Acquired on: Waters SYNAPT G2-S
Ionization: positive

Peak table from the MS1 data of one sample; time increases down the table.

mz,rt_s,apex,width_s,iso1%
192.137,605,2.7e2,25,-
363.248,609,1.4e3,25,-
258.279,609,7.7e2,129,-
216.836,609,7.0e2,121,-
352.804,609,4.1e2,28,-
221.163,609,4.0e2,88,-
130.109,609,3.7e2,80,-
262.113,609,3.3e2,33,-
172.153,609,3.2e2,40,-
163.123,609,2.4e2,32,-
178.159,609,2.3e2,43,-
284.294,613,1.3e3,33,-
535.321,613,1.2e3,49,-
336.836,613,5.2e2,73,-
402.355,613,5.2e2,28,-
178.122,613,4.6e2,85,-
229.069,613,4.6e2,45,-
245.137,613,4.6e2,48,-
347.130,613,4.0e2,53,-
268.850,616,5.8e2,88,-
161.107,616,4.1e2,165,-
611.183,616,4.1e2,64,-
520.374,616,4.0e2,32,-
165.102,616,3.9e2,196,-
150.976,616,3.8e2,84,-
399.307,616,3.3e2,25,-
472.810,616,3.2e2,48,-
250.867,616,2.6e2,23,-
165.138,616,2.2e2,44,-
320.863,621,5.2e2,53,-
718.834,621,3.7e2,48,-
152.022,621,3.1e2,112,-
127.087,621,2.9e2,33,-
137.071,621,2.7e2,41,-
349.270,625,8.0e2,23,-
564.437,625,7.8e2,16,-
405.172,625,7.2e2,61,-
586.417,625,6.7e2,21,-
373.216,625,5.0e2,45,-
494.352,625,4.3e2,33,-
817.662,625,2.2e2,28,-
114.893,625,1.9e2,20,-
257.136,629,1.3e3,245,-
252.876,629,8.8e2,80,-
207.110,629,7.9e2,100,-
382.315,629,4.4e2,84,-
702.859,629,4.3e2,109,-
189.051,629,3.7e2,60,-
232.169,629,2.9e2,51,-
138.103,633,1.0e3,180,-
462.857,633,6.9e2,72,-
167.117,633,3.6e2,163,-
333.334,633,3.0e2,32,-
312.258,633,2.4e2,41,-
489.191,633,2.3e2,33,-
566.884,637,7.0e2,68,-
498.898,637,6.1e2,105,-
247.166,637,5.0e2,99,-
279.156,637,3.4e2,40,-
168.113,637,3.2e2,171,-
245.135,641,5.4e2,64,-
157.083,641,3.7e2,71,-
228.231,641,3.4e2,20,-
291.156,641,2.9e2,51,-
199.095,641,2.6e2,40,-
792.766,641,2.2e2,132,-
301.162,644,9.6e2,224,-
148.112,644,8.9e2,197,-
333.146,644,4.2e2,20,-
257.099,644,3.7e2,76,-
155.154,644,3.6e2,157,-
313.213,644,2.9e2,48,-
259.094,644,2.6e2,36,-
420.883,649,6.6e2,92,-
398.239,649,4.5e2,23,-
354.892,649,3.5e2,40,-
277.106,649,3.0e2,23,-
438.855,649,2.5e2,44,-
187.094,653,6.3e2,104,-
718.829,653,5.9e2,23,-
146.980,653,5.6e2,68,-
293.172,653,4.9e2,69,-
776.790,653,4.2e2,96,-
359.202,653,3.9e2,53,-
614.810,653,3.8e2,43,-
165.048,653,3.0e2,53,-
210.085,653,2.1e2,28,-
249.048,653,1.9e2,31,-
136.112,657,8.4e2,125,-
650.846,657,7.9e2,89,-
139.098,657,6.1e2,108,-
274.169,657,4.9e2,117,-
259.114,657,4.7e2,155,-
373.219,657,4.4e2,84,-
262.180,657,4.2e2,44,-
244.923,657,4.0e2,168,-
449.197,657,3.8e2,155,-
634.867,657,3.2e2,31,-
243.928,657,2.0e2,31,-
231.098,657,1.6e2,33,-
582.400,661,1.8e3,20,63
125.091,661,8.1e2,233,-
734.804,661,5.6e2,124,-
305.156,661,4.7e2,76,-
104.071,661,3.4e2,68,-
153.113,661,2.9e2,60,-
156.081,661,2.6e2,21,-
705.501,661,2.6e2,72,-
380.899,661,2.4e2,61,-
399.305,661,2.0e2,53,-
332.141,661,1.9e2,31,-
180.113,666,5.4e2,36,-
430.240,666,5.0e2,51,-
270.976,666,4.5e2,76,-
329.228,666,4.4e2,79,-
410.849,666,3.7e2,87,-
100.076,666,3.3e2,60,-
284.329,666,2.8e2,40,-
317.137,666,2.7e2,61,-
172.112,666,2.7e2,92,-
588.806,666,2.6e2,31,-
262.113,666,2.6e2,28,-
303.139,666,2.4e2,44,-
203.129,666,1.8e2,33,-
302.077,669,3.5e2,151,-
770.848,669,3.4e2,95,-
437.205,669,2.8e2,60,-
201.073,672,1.1e3,241,-
514.871,672,7.0e2,71,-
167.080,672,5.0e2,109,-
166.108,672,4.6e2,64,-
149.108,672,4.5e2,211,-
333.151,672,3.9e2,56,-
750.780,672,3.7e2,33,-
385.289,672,3.5e2,59,-
656.787,672,3.2e2,153,-
624.842,672,3.1e2,56,-
149.022,672,3.1e2,25,-
692.833,672,3.0e2,52,-
831.672,672,2.6e2,25,-
107.967,672,2.1e2,31,-
259.915,672,1.9e2,48,-
162.103,677,8.7e2,168,-
718.835,677,6.3e2,36,-
274.171,677,6.1e2,135,-
514.876,677,6.0e2,33,-
333.091,677,5.6e2,20,-
326.885,677,4.9e2,104,-
818.771,677,3.3e2,132,-
153.115,677,2.8e2,28,-
396.870,677,2.7e2,84,-
179.064,681,1.4e3,233,-
611.424,681,1.3e3,16,74
245.099,681,1.2e3,224,-
608.943,681,8.4e2,16,-
310.912,681,7.3e2,84,-
469.384,681,5.7e2,23,-
313.161,681,5.0e2,157,-
151.123,681,4.6e2,176,-
401.139,681,4.4e2,28,-
133.076,681,3.9e2,128,-
370.867,681,3.5e2,168,-
572.830,681,3.4e2,89,-
135.092,681,3.0e2,168,-
229.155,681,2.5e2,43,-
273.094,685,1.6e3,236,-
174.127,685,1.3e3,233,-
367.151,685,1.0e3,25,-
383.123,685,6.6e2,20,-
136.087,685,4.8e2,216,-
188.118,685,2.7e2,99,-
243.084,685,2.3e2,49,-
271.151,689,9.8e2,201,-
582.859,689,7.3e2,109,-
164.107,689,4.5e2,59,-
786.819,689,4.0e2,92,-
229.105,689,4.0e2,96,-
488.872,689,3.9e2,40,-
308.206,689,3.9e2,63,-
192.138,689,3.7e2,140,-
530.851,689,3.6e2,44,-
151.097,689,3.3e2,72,-
682.791,689,3.1e2,123,-
465.170,689,3.0e2,31,-
352.894,694,6.7e2,56,-
787.576,694,5.0e2,33,-
566.890,694,4.1e2,33,-
429.317,694,3.8e2,145,-
445.166,694,3.7e2,36,-
179.117,694,3.7e2,36,-
614.807,694,3.5e2,44,-
127.087,694,3.1e2,71,-
398.240,694,3.0e2,41,-
171.062,694,2.7e2,25,-
295.151,694,2.4e2,31,-
164.118,697,6.0e2,196,-
138.092,697,4.5e2,28,-
139.123,697,4.0e2,168,-
181.108,697,3.2e2,108,-
153.067,697,3.1e2,133,-
191.131,697,3.1e2,36,-
789.631,697,2.4e2,20,-
137.071,697,2.3e2,20,-
677.458,697,1.6e2,36,-
243.120,700,1.0e3,192,-
247.165,700,6.0e2,20,-
165.139,700,3.7e2,72,-
326.382,700,3.5e2,33,-
130.159,700,2.9e2,107,-
235.129,700,2.8e2,79,-
329.209,700,2.1e2,31,-
327.229,700,2.1e2,31,-
126.077,705,3.4e2,61,-
258.137,705,2.3e2,95,-
454.827,705,2.3e2,52,-
225.111,705,2.0e2,44,-
373.119,709,1.0e3,31,-
355.069,709,8.1e2,21,-
111.093,709,7.0e2,31,-
787.584,709,6.8e2,59,-
469.326,709,6.8e2,16,-
485.300,709,6.4e2,24,-
289.125,709,6.2e2,160,-
255.059,709,3.1e2,51,-
718.824,709,3.0e2,40,-
166.108,709,2.7e2,16,-
250.178,709,2.5e2,41,-
425.132,713,4.5e2,35,-
817.667,713,3.9e2,76,-
150.091,713,3.9e2,163,-
588.804,713,2.6e2,44,-
231.099,713,2.5e2,36,-
199.095,713,2.4e2,89,-
194.128,717,4.7e2,72,-
750.783,717,2.8e2,56,-
448.884,717,2.4e2,49,-
125.107,721,1.4e3,233,-
137.107,721,8.7e2,233,-
355.151,721,6.2e2,16,-
164.144,721,5.2e2,20,-
239.092,721,4.9e2,28,-
150.975,721,4.4e2,56,-
803.652,721,4.0e2,44,-
118.065,721,4.0e2,107,-
152.081,721,2.4e2,76,-
191.029,721,2.3e2,44,-
268.850,721,2.3e2,33,-
136.076,721,2.0e2,24,-
326.374,725,6.8e2,28,-
187.094,725,6.0e2,107,-
247.167,725,4.4e2,33,-
382.315,725,4.0e2,76,-
352.101,725,3.9e2,208,-
368.424,725,3.6e2,95,-
761.559,725,3.5e2,59,-
180.066,725,2.5e2,48,-
221.164,725,2.1e2,20,-
299.183,725,2.0e2,23,-
779.145,728,8.2e2,28,65
759.216,728,7.2e2,23,59
758.219,728,7.1e2,24,-
231.123,728,5.3e2,28,-
684.196,728,5.2e2,56,-
356.189,728,3.4e2,92,-
273.131,728,2.8e2,92,-
192.150,728,2.8e2,28,-
377.178,728,2.2e2,44,-
760.819,728,1.9e2,36,-
215.089,733,8.6e2,241,-
377.115,733,4.4e2,51,-
207.094,733,3.2e2,33,-
303.139,733,2.0e2,36,-
123.092,736,1.6e3,224,-
213.110,736,1.4e3,233,-
109.076,736,7.0e2,128,-
147.092,736,5.4e2,51,-
262.180,736,3.8e2,72,-
178.134,736,3.3e2,220,-
533.218,736,3.2e2,87,-
377.205,736,3.0e2,28,-
172.113,736,2.4e2,40,-
206.128,736,2.1e2,41,-
166.950,736,1.7e2,28,-
125.071,741,5.1e2,160,-
227.127,741,4.7e2,40,-
179.118,741,3.7e2,84,-
385.291,741,3.4e2,100,-
259.093,741,2.7e2,69,-
389.250,741,2.2e2,36,-
708.510,745,1.1e3,33,-
233.078,745,9.9e2,241,-
227.125,745,4.3e2,99,-
307.186,745,3.1e2,40,-
163.123,745,2.9e2,67,-
350.265,745,2.6e2,16,-
181.115,745,2.3e2,56,-
630.783,745,2.0e2,28,-
377.120,749,5.7e2,163,-
333.096,749,4.4e2,56,-
333.334,749,4.1e2,107,-
705.499,749,3.9e2,44,-
166.109,749,3.8e2,36,-
187.144,749,3.6e2,61,-
192.113,749,3.6e2,148,-
154.097,749,3.6e2,53,-
264.843,749,2.8e2,108,-
167.092,749,2.8e2,40,-
279.191,749,2.7e2,52,-
249.048,749,2.6e2,48,-
141.102,749,2.4e2,99,-
280.096,753,5.7e2,200,-
333.151,753,4.1e2,72,-
313.161,753,4.0e2,56,-
719.518,753,3.9e2,59,-
204.124,753,3.6e2,28,-
151.097,753,2.8e2,35,-
155.118,753,2.6e2,104,-
338.339,753,1.7e2,36,-
375.213,756,1.6e3,56,-
315.177,756,1.1e3,245,-
175.132,756,6.2e2,73,-
103.075,756,4.8e2,51,-
421.145,756,4.4e2,68,-
845.698,756,2.8e2,59,-
120.080,756,2.7e2,44,-
465.173,756,2.5e2,28,-
445.165,756,2.3e2,56,-
551.629,756,2.1e2,36,-
354.284,761,8.2e2,127,-
130.065,761,5.8e2,124,-
289.067,761,5.3e2,36,-
201.111,761,4.8e2,200,-
189.052,761,3.9e2,61,-
325.273,761,3.3e2,36,-
181.095,761,3.2e2,100,-
126.085,761,3.2e2,100,-
207.124,761,2.9e2,92,-
272.152,761,2.6e2,56,-
817.672,761,2.4e2,33,-
173.107,761,2.4e2,41,-
401.213,761,2.3e2,36,-
171.063,761,2.1e2,31,-
150.102,764,8.2e2,193,-
285.130,764,4.4e2,48,-
277.104,764,4.1e2,115,-
165.048,764,3.3e2,51,-
250.178,764,3.3e2,64,-
251.127,764,3.2e2,61,-
444.242,764,2.7e2,33,-
521.378,764,2.2e2,36,-
181.133,764,2.2e2,52,-
138.103,769,1.4e3,48,-
230.248,769,1.2e3,233,-
245.101,769,8.8e2,28,-
152.118,769,7.7e2,95,-
174.082,769,7.2e2,208,-
285.203,769,5.3e2,96,-
151.087,769,4.9e2,64,-
191.129,769,4.3e2,40,-
221.114,769,3.2e2,35,-
359.203,769,2.7e2,72,-
203.130,769,2.5e2,40,-
187.127,773,1.1e3,33,-
331.208,773,9.0e2,92,-
333.094,773,7.5e2,99,-
177.113,773,4.8e2,204,-
176.119,773,4.7e2,53,-
180.101,773,3.1e2,36,-
262.113,773,2.4e2,23,-
152.022,773,2.2e2,15,-
122.096,777,1.5e3,163,-
110.072,777,8.5e2,56,-
293.173,777,4.0e2,36,-
140.069,777,3.6e2,48,-
373.217,777,3.5e2,56,-
164.106,777,3.4e2,44,-
398.240,777,2.9e2,56,-
469.818,777,2.6e2,25,-
207.122,777,2.6e2,33,-
100.076,777,2.5e2,20,-
271.187,781,1.1e3,120,-
243.121,781,9.8e2,51,-
111.092,781,8.0e2,224,-
136.112,781,8.0e2,124,-
414.267,781,4.8e2,69,-
415.151,781,4.7e2,20,-
155.154,781,3.4e2,31,-
445.221,781,3.2e2,20,-
366.137,781,2.9e2,43,-
284.329,781,2.7e2,33,-
257.098,781,2.7e2,61,-
286.308,781,2.5e2,33,-
240.003,781,2.4e2,56,-
274.097,781,2.3e2,67,-
399.248,781,2.2e2,53,-
483.177,784,1.3e3,20,-
261.130,784,1.3e3,241,-
279.194,784,3.2e2,25,-
161.107,784,2.7e2,25,-
360.245,789,1.0e3,36,-
